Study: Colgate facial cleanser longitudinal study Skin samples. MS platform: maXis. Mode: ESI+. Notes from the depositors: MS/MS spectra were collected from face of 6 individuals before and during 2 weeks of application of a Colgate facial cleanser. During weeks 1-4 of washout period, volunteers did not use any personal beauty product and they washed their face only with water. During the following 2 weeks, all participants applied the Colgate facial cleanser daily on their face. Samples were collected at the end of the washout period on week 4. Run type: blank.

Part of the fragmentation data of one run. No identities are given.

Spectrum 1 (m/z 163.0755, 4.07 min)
Dominant (50-100%): 163.0774
Major (15-50%): 105.0341

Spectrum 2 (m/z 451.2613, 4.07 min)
Dominant (50-100%): 174.1398 / 449.2471
Major (15-50%): 85.0645 / 190.9998 / 235.0937 / 249.1385 / 251.1231 / 309.1656 / 335.1805 / 401.0954

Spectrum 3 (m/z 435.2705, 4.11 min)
Dominant (50-100%): 435.2716
Major (15-50%): 93.0346 / 152.0437 / 185.0086 / 192.0827 / 289.1894 / 433.2324 / 433.2751
Minor (4-15%): 193.1295 / 402.2307

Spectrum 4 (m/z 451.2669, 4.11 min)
Dominant (50-100%): 451.2658
Major (15-50%): 152.0443 / 165.0912 / 245.1393 / 252.1334 / 263.1319 / 265.1261 / 307.1427 / 395.1280 / 449.2428

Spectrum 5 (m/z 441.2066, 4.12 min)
Dominant (50-100%): 441.2065
Major (15-50%): 227.1639 / 251.1938 / 273.1047
Minor (4-15%): 159.1133 / 163.0742 / 196.1306 / 203.0653 / 312.0719 / 324.1974

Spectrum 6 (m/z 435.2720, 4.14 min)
Dominant (50-100%): 435.2670
Major (15-50%): 197.0867 / 207.1431 / 260.1269 / 261.1230 / 276.0680 / 347.2188 / 351.1946 / 399.2307 / 433.2250

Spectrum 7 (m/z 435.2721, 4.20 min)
Dominant (50-100%): 435.2665
Major (15-50%): 128.0674 / 226.0837 / 291.1933 / 318.1123 / 397.2596 / 433.2239 / 433.2598
Minor (4-15%): 239.0954 / 347.1814

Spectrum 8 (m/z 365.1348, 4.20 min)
Dominant (50-100%): 363.1772 / 365.1388
Major (15-50%): 167.0793 / 196.0653 / 225.1087 / 247.0687 / 247.1413 / 297.1809 / 333.1296 / 348.2196

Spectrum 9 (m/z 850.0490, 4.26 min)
Dominant (50-100%): 808.0029
Major (15-50%): 675.9743 / 850.0470
Minor (4-15%): 175.9831 / 177.0555 / 179.0348 / 234.9546 / 301.1679 / 583.9763 / 809.0233

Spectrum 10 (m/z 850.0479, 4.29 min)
Dominant (50-100%): 808.0112 / 850.0488
Major (15-50%): 675.9991
Minor (4-15%): 245.9315 / 247.9303 / 299.9290 / 543.9570 / 583.9816 / 693.9890 / 809.0079

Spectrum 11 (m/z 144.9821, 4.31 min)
Dominant (50-100%): 121.9651 / 144.9834
Major (15-50%): 103.9558
Minor (4-15%): 131.9632

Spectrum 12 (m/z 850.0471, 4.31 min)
Dominant (50-100%): 808.0068
Major (15-50%): 808.9915 / 850.0442
Minor (4-15%): 148.0612 / 151.0406 / 245.9359 / 249.9015 / 431.9371 / 451.9355 / 675.9734

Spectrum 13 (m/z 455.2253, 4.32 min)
Dominant (50-100%): 455.2313
Major (15-50%): 168.0748 / 267.1187 / 452.2557 / 453.2726 / 453.3122
Minor (4-15%): 203.1781 / 248.0630 / 401.3094 / 413.1797

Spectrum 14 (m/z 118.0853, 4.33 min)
Dominant (50-100%): 118.0874 / 118.1201
Major (15-50%): 118.0480

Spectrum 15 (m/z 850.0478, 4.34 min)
Dominant (50-100%): 807.9974
Major (15-50%): 850.0458
Minor (4-15%): 299.9271 / 300.0254 / 359.9485 / 543.9592 / 655.9592 / 675.9869 / 808.9851 / 809.0195

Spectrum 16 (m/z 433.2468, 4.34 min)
Dominant (50-100%): 227.1263 / 245.1372 / 415.2300
Major (15-50%): 125.0947 / 189.1193 / 228.1369 / 397.2169 / 416.2342 / 433.2489
Minor (4-15%): 105.0705

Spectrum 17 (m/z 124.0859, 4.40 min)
Dominant (50-100%): 124.0865
Major (15-50%): 105.9528

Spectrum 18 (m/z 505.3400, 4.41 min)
Dominant (50-100%): 505.3364
Minor (4-15%): 183.1074 / 249.1452 / 267.0440 / 306.1374 / 317.1936 / 345.2308 / 411.1121 / 449.2638 / 471.2863

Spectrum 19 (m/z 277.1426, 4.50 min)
Dominant (50-100%): 277.1444
Major (15-50%): 91.0535 / 158.0515 / 205.0975 / 229.9953 / 242.1859 / 250.9486
Minor (4-15%): 99.9902 / 190.9563

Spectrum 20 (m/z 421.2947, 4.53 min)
Dominant (50-100%): 421.2916
Major (15-50%): 181.0497 / 403.2865
Minor (4-15%): 95.0471 / 243.2101 / 251.1224 / 332.2227 / 361.2366 / 384.2095 / 402.1706

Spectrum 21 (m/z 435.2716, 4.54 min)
Dominant (50-100%): 435.2690
Major (15-50%): 399.2163
Minor (4-15%): 120.0799 / 127.0747 / 128.1551 / 209.0801 / 317.2056 / 377.1123 / 393.3141 / 433.2617

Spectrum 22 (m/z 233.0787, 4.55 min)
Dominant (50-100%): 233.0728
Major (15-50%): 233.1350
Minor (4-15%): 232.0917

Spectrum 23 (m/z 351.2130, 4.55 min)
Dominant (50-100%): 351.2127
Major (15-50%): 129.0595 / 159.1179 / 192.1124 / 230.1307 / 258.1679 / 327.1529 / 346.9749 / 349.1555 / 349.1991

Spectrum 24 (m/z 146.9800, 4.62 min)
Dominant (50-100%): 123.9636 / 146.9793
Major (15-50%): 124.9677
Minor (4-15%): 121.9634

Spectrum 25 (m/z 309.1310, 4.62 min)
Dominant (50-100%): 309.1294
Major (15-50%): 91.0586 / 175.1139
Minor (4-15%): 81.0684 / 151.1098 / 162.0677 / 193.0749 / 252.2649 / 286.1726 / 304.0873

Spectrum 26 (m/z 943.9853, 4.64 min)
Dominant (50-100%): 943.9911
Major (15-50%): 323.2629 / 365.2867
Minor (4-15%): 189.0899 / 250.9645 / 344.1430 / 349.1648 / 356.1445 / 646.0665 / 738.3504

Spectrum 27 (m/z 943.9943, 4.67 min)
Dominant (50-100%): 943.9969
Major (15-50%): 170.1062
Minor (4-15%): 193.0485 / 204.0385 / 233.1072 / 384.0242 / 384.9983 / 419.2651 / 610.1888 / 765.2805

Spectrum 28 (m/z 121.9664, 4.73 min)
Dominant (50-100%): 121.9644
Major (15-50%): 105.9374

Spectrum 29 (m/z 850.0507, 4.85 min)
Dominant (50-100%): 808.0046
Major (15-50%): 808.9924 / 850.0404
Minor (4-15%): 165.0476 / 291.1427 / 319.9399 / 431.9535 / 530.2722 / 655.9739 / 675.9742

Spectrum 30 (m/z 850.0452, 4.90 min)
Dominant (50-100%): 807.9974
Major (15-50%): 563.9673 / 850.0419
Minor (4-15%): 234.9667 / 255.1118 / 451.9551 / 523.9744 / 675.9773 / 676.9742 / 809.0065

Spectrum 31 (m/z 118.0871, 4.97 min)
Dominant (50-100%): 118.0863
Major (15-50%): 99.0497

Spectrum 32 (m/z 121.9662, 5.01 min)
Dominant (50-100%): 121.9641
Minor (4-15%): 98.0229 / 103.9473
Trace (0-4%): 105.9315

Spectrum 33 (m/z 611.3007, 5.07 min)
Dominant (50-100%): 611.3091
Major (15-50%): 213.1619 / 277.2240
Minor (4-15%): 209.1275 / 329.2610 / 423.2131 / 539.9663 / 549.3148 / 568.0494 / 609.3296

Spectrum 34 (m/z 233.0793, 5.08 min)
Dominant (50-100%): 233.0788
Major (15-50%): 186.9347
Minor (4-15%): 111.0413 / 125.0990 / 167.9633 / 199.1620 / 204.0257 / 210.9596 / 211.9431 / 219.0002

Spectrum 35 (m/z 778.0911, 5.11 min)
Dominant (50-100%): 693.9942
Major (15-50%): 228.9092 / 229.0673 / 261.1781 / 279.1220 / 318.9220 / 416.2032 / 430.9593 / 681.3214 / 694.9781

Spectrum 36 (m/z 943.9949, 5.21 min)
Dominant (50-100%): 943.9818
Major (15-50%): 437.2039
Minor (4-15%): 196.0181 / 409.1361 / 450.2130 / 453.1564 / 467.2405 / 525.3019 / 531.3962 / 941.4897

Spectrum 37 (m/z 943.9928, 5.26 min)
Dominant (50-100%): 943.9968
Minor (4-15%): 269.1020 / 295.1631 / 322.0854 / 347.2305 / 423.1181 / 503.2865 / 571.2247 / 839.0674 / 942.2517

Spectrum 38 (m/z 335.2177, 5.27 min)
Dominant (50-100%): 335.2176
Minor (4-15%): 263.8714 / 277.1680 / 319.1999 / 331.2289
Trace (0-4%): 86.0956 / 151.1079 / 237.0524 / 257.0314 / 257.1957

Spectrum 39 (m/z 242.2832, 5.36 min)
Dominant (50-100%): 179.1049 / 223.2053 / 238.0313
Major (15-50%): 153.1190 / 209.1136 / 225.1497

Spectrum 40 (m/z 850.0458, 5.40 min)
Dominant (50-100%): 808.0008
Major (15-50%): 675.9904 / 808.9915 / 850.0575
Minor (4-15%): 236.9651 / 246.9284 / 248.9205 / 319.9311 / 563.9726 / 695.9854

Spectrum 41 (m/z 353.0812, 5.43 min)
Dominant (50-100%): 111.0786 / 125.1016 / 135.0833 / 183.1189 / 247.1281 / 252.0443 / 311.1810 / 351.2682
Major (15-50%): 282.0242 / 333.2047

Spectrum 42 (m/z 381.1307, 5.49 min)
Dominant (50-100%): 381.1354
Major (15-50%): 135.0856 / 193.1555 / 213.1895 / 245.1170 / 262.1385 / 356.1978 / 363.0507 / 379.2299 / 379.2729

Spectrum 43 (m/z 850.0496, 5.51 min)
Dominant (50-100%): 807.9987
Major (15-50%): 809.0032 / 850.0527
Minor (4-15%): 227.9243 / 267.8071 / 543.9420 / 563.9756 / 635.9773 / 675.9733 / 810.0039

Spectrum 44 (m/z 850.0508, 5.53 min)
Dominant (50-100%): 808.0017 / 850.0446
Minor (4-15%): 212.9113 / 231.0742 / 236.9707 / 320.9250 / 468.1631 / 675.9962 / 676.2990 / 808.9960

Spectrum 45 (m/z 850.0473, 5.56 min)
Dominant (50-100%): 807.9993
Major (15-50%): 675.9854 / 809.0059 / 850.0475
Minor (4-15%): 299.9240 / 411.9508 / 437.2021 / 563.9769 / 641.3826 / 695.9870

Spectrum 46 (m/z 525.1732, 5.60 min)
Dominant (50-100%): 525.1733
Major (15-50%): 161.1292 / 259.1809 / 337.1111
Minor (4-15%): 153.0961 / 177.1264 / 191.0997 / 208.1755 / 243.1181 / 309.1772

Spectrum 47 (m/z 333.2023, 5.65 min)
Dominant (50-100%): 333.2013
Major (15-50%): 149.0582 / 311.1986 / 331.2111
Minor (4-15%): 242.0759 / 252.8734 / 271.1567 / 299.1220 / 316.2250 / 317.2739

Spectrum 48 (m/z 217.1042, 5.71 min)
Dominant (50-100%): 217.1079
Major (15-50%): 176.1203
Minor (4-15%): 133.9152 / 203.0573

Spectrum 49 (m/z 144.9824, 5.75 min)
Dominant (50-100%): 121.9676 / 144.9813
Minor (4-15%): 103.9613 / 122.9707 / 123.9614

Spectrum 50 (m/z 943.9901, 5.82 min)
Dominant (50-100%): 943.9860
Minor (4-15%): 218.0866 / 333.1365 / 343.1218 / 505.2317 / 517.2399 / 518.3275 / 569.2969 / 804.5149 / 828.3147

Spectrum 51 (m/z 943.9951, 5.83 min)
Dominant (50-100%): 943.9911
Major (15-50%): 173.1280 / 179.1121 / 213.0994 / 304.1994 / 352.1801 / 458.3522 / 475.3036 / 663.3787
Minor (4-15%): 470.3439

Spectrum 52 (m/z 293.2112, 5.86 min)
Dominant (50-100%): 293.2082
Major (15-50%): 153.1301 / 221.0367 / 275.2067 / 276.1939
Minor (4-15%): 120.0800 / 156.0841 / 182.1200 / 233.0756 / 250.9763

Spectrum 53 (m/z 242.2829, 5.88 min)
Dominant (50-100%): 122.1058 / 151.1453 / 173.1587 / 177.9823 / 182.1943 / 201.1883 / 207.1328 / 224.2089
Major (15-50%): 111.0761 / 205.1988

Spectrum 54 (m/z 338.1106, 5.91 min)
Dominant (50-100%): 338.1110
Major (15-50%): 167.9596 / 183.1029 / 196.0489 / 205.1535 / 211.1323 / 261.1898
Minor (4-15%): 191.1060 / 292.1623 / 305.2120

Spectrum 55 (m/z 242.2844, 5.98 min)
Dominant (50-100%): 242.2810
Major (15-50%): 99.0785 / 119.0771
Minor (4-15%): 129.0664 / 200.1991 / 225.1810

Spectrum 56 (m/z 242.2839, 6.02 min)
Dominant (50-100%): 242.2869
Minor (4-15%): 106.0273 / 163.1498 / 169.1262 / 199.0611 / 201.1797
Trace (0-4%): 136.1147

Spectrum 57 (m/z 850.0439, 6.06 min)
Dominant (50-100%): 808.0012
Major (15-50%): 431.9348 / 675.9829 / 808.9966
Minor (4-15%): 260.9915 / 352.1819 / 449.9479 / 524.9621 / 544.9736 / 694.0005

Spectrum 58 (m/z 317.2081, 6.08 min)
Dominant (50-100%): 317.2065
Minor (4-15%): 95.0818 / 105.0299 / 199.0881 / 277.1163 / 277.2160 / 281.2439 / 293.0093 / 301.2254 / 315.1308

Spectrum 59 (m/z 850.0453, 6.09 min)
Dominant (50-100%): 807.9951 / 850.0363
Major (15-50%): 675.9798 / 808.9978
Minor (4-15%): 245.9351 / 302.9312 / 350.2240 / 409.9465 / 543.9609 / 693.9914

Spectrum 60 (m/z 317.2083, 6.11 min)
Dominant (50-100%): 317.2063
Minor (4-15%): 150.0631 / 183.8705 / 239.0453 / 261.0058 / 315.2005
Trace (0-4%): 310.2610
